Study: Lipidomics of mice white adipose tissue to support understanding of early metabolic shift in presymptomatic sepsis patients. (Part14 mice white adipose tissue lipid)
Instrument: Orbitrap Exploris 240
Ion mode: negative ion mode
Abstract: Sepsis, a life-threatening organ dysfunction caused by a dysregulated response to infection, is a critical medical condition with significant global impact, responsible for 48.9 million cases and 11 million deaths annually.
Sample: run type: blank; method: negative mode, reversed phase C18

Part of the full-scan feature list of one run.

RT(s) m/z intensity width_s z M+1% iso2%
316 272.959 2.9e4 35 - - -
318 280.905 2.8e4 17 - - -
318 722.795 2.6e4 11 - - -
318 232.859 2.4e4 8 - - -
318 447.106 2.3e4 8 - - -
318 466.161 2.3e4 9 - - -
320 203.844 4.5e4 15 - - -
320 395.909 2.3e4 22 - - -
320 419.075 2.3e4 9 - - -
322 573.789 3.1e4 33 - - -
322 361.889 2.9e4 15 - - -
322 221.850 2.2e4 13 - - -
322 644.787 2.8e4 9 - - -
322 273.881 2.4e4 25 - - -
322 631.818 2.3e4 9 - - -
322 304.940 2.3e4 26 - - -
323 564.148 2.3e4 7 - - -
324 491.359 2.7e4 38 - - -
324 240.855 2.3e4 5 - - -
324 342.824 2.2e4 15 - - -
325 768.792 3.0e4 37 - - -
325 544.184 2.4e4 50 - - -
326 793.025 3.9e4 4 - - -
326 783.130 3.8e4 4 1 74 -
326 802.053 3.3e4 3 1 70 70
326 822.071 3.0e4 4 - - -
326 492.831 2.6e4 9 - - -
326 251.787 2.3e4 7 - - -
326 306.909 2.2e4 11 - - -
326 794.022 4.6e4 7 1 73 -
326 792.025 4.5e4 6 - - -
326 824.070 4.4e4 3 - - -
326 774.809 2.6e4 5 - - -
328 506.132 3.1e4 19 - - -
328 566.774 2.5e4 23 - - -
328 507.801 2.2e4 7 - - -
328 202.940 3.0e4 10 - - -
330 622.857 2.9e4 40 - - -
330 309.895 2.6e4 5 - - -
330 437.814 2.6e4 23 - - -
